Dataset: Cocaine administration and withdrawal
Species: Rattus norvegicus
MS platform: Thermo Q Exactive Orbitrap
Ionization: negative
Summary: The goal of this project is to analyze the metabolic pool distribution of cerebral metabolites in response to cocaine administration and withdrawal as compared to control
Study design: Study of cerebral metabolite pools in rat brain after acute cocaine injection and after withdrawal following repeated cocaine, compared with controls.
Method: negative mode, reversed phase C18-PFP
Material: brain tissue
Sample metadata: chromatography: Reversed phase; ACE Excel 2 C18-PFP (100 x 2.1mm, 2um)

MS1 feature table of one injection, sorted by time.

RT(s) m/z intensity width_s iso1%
94 551.1 6.0e3 3 -
94 591.2 3.7e4 3 31
94 761.0 3.2e4 1 37
94 372.2 2.9e4 2 18
94 663.9 2.2e4 1 39
94 567.1 2.2e4 2 -
94 753.1 1.3e4 2 49
94 713.1 1.1e4 2 40
94 759.0 5.8e3 3 71
94 634.2 5.7e3 2 -
94 656.0 5.4e3 2 66
94 369.2 3.4e4 2 22
94 378.2 1.7e4 2 -
94 243.1 1.1e4 2 -
94 946.4 1.1e4 4 -
94 652.2 6.2e3 2 56
94 287.1 5.7e3 2 -
94 409.0 5.2e3 2 -
95 934.9 1.7e4 1 30
95 259.2 1.6e4 2 -
95 946.9 8.2e3 2 31
95 364.2 5.4e3 3 -
95 284.1 3.0e4 3 15
95 977.7 2.8e4 1 48
95 694.9 2.7e4 2 50
95 768.9 1.8e4 2 36
95 316.1 1.4e4 2 -
95 663.1 1.1e4 4 -
95 881.8 7.7e3 3 -
95 328.0 7.2e3 1 37
95 825.0 6.8e3 4 81
95 288.2 5.7e3 3 -
95 374.0 5.4e3 2 -
96 330.1 1.0e4 3 -
96 481.3 9.1e3 1 -
96 134.1 8.3e3 2 -
96 587.2 6.3e3 2 58
96 434.2 9.3e3 8 -
96 315.2 7.1e3 3 -
96 228.1 5.3e3 2 -
97 383.2 2.1e4 2 29
97 435.2 9.9e3 4 -
97 256.2 7.1e3 4 -
97 444.2 6.0e3 2 -
97 251.1 3.0e4 2 -
97 419.2 1.4e4 2 -
97 393.1 1.2e4 2 30
97 876.4 8.7e3 2 44
97 629.2 7.2e3 2 -
97 162.1 5.9e3 3 -
97 896.5 5.8e3 2 -
97 325.1 5.2e3 2 32
98 542.3 1.6e4 2 26
98 436.2 1.6e4 2 -
98 590.1 1.1e4 2 -
98 677.3 1.1e4 3 36
98 445.3 9.3e3 2 26
98 454.2 8.2e3 2 48
98 618.4 7.0e3 2 -
98 520.0 5.4e3 3 -
98 581.2 6.6e3 2 -
98 244.2 5.9e3 3 -
98 971.7 5.5e3 4 -
99 164.0 2.2e4 2 -
99 192.0 2.0e4 3 22
99 316.1 1.9e4 2 22
99 619.1 1.8e4 2 39
99 549.2 1.1e4 2 -
99 442.0 9.8e3 2 -
99 429.2 6.8e3 3 34
99 437.3 1.9e4 2 39
99 650.2 9.7e3 2 -
99 420.9 6.3e3 2 -
99 763.8 6.1e3 3 -
100 175.0 1.3e4 4 -
100 269.1 1.2e4 2 18
100 802.9 1.2e4 3 -
100 544.0 1.1e4 2 -
100 137.0 9.0e3 4 -
100 777.1 8.7e3 4 36
100 464.2 6.7e3 2 -
100 407.1 6.5e3 2 -
100 250.1 2.4e4 2 -
100 266.2 1.0e4 2 -
100 955.5 8.6e3 2 60
100 466.2 7.9e3 4 -
100 745.3 5.4e3 3 -
101 160.0 2.5e4 2 -
101 259.1 2.2e4 2 18
101 475.3 2.1e4 2 27
101 227.1 8.9e3 2 -
101 129.0 6.9e3 12 -
101 384.2 6.5e3 2 -
101 635.3 1.2e4 2 48
101 395.2 1.1e4 2 -
101 467.0 8.3e3 2 -
101 488.1 8.1e3 4 -
101 263.1 5.9e3 3 -
101 314.1 2.5e4 2 22
101 738.9 2.1e4 2 43
101 229.2 1.1e4 3 -
101 761.2 9.2e3 2 -
101 328.2 5.9e3 2 -
102 495.9 1.2e4 3 43
102 331.1 1.2e4 2 -
102 194.1 1.1e4 2 23
102 477.1 8.1e3 2 49
102 257.2 1.7e4 2 -
102 256.2 1.5e4 4 -
102 499.2 1.4e4 2 36
102 281.2 7.9e3 4 -
102 125.0 7.1e3 2 -
103 258.2 2.2e4 2 -
103 401.2 1.5e4 2 25
103 447.3 9.3e3 2 47
103 854.2 3.6e4 2 45
103 400.2 2.4e4 2 -
103 453.2 6.0e3 11 -
103 508.1 5.4e3 2 -
104 288.0 2.3e4 2 19
104 469.2 7.6e3 2 38
104 549.1 7.4e3 3 53
104 383.2 2.3e4 2 27
104 362.2 1.8e4 2 22
104 683.5 9.4e3 3 -
104 419.3 5.9e3 2 42
104 651.2 5.3e3 3 -
105 535.0 3.7e4 2 33
105 208.1 2.9e4 4 16
105 683.9 2.2e4 2 -
105 365.1 1.3e4 2 32
105 547.1 1.2e4 2 26
105 557.1 1.1e4 2 43
105 719.3 1.0e4 2 -
105 695.9 7.8e3 1 50
105 396.2 5.8e3 2 -
105 706.2 5.7e3 4 63
105 559.1 5.5e3 3 -
105 782.6 6.3e3 3 47
106 313.2 3.8e4 2 -
106 560.0 1.3e4 2 31
106 542.0 7.7e3 2 -
106 257.2 7.3e3 2 -
106 590.3 6.3e3 3 -
106 481.2 6.2e3 3 31
106 220.1 5.7e3 2 -
106 361.2 5.7e3 2 -
107 467.1 1.4e4 2 -
107 977.1 8.2e3 3 67
107 200.2 7.9e3 2 -
107 352.2 7.2e3 2 -
107 493.0 7.0e3 4 32
107 685.2 6.5e3 4 -
107 761.3 5.7e3 4 -
107 686.2 5.6e3 3 64
107 724.2 5.3e3 2 -
107 661.9 3.7e4 2 32
107 202.1 2.3e4 3 15
107 190.1 1.6e4 2 12
107 458.3 1.5e4 2 -
107 739.0 1.4e4 3 -
107 390.1 1.3e4 3 27
107 130.1 1.2e4 3 -
107 593.3 1.0e4 3 30
107 355.1 6.3e3 3 -
107 760.8 6.1e3 3 -
107 607.2 2.4e4 2 36
107 609.3 1.2e4 2 46
107 901.1 1.1e4 3 61
107 608.1 1.0e4 3 -
107 522.2 1.0e4 2 34
107 751.1 7.4e3 3 -
107 592.2 5.8e3 3 -
108 705.1 6.2e3 4 -
108 531.3 5.8e3 6 -
108 526.0 5.7e3 2 -
109 153.1 1.0e4 2 -
109 428.3 8.4e3 3 -
109 653.0 8.4e3 2 -
109 187.1 8.1e3 3 -
109 661.0 6.6e3 5 -
109 489.1 6.2e3 2 -
109 419.2 5.6e3 2 -
110 443.3 1.7e4 2 35
110 240.1 7.8e3 2 -
110 598.0 5.7e3 2 -
110 593.0 1.1e4 2 31
111 436.2 2.3e4 2 26
111 270.1 1.5e4 2 -
111 341.1 1.4e4 2 -
111 304.1 1.1e4 2 -
111 672.3 8.3e3 2 27
111 386.2 7.4e3 1 -
111 765.4 7.6e3 2 44
112 272.1 2.6e4 2 18
112 319.1 6.2e3 3 -
112 284.8 1.9e4 2 -
112 241.0 1.6e4 2 -
112 356.1 1.2e4 2 -
112 125.0 7.2e3 2 -
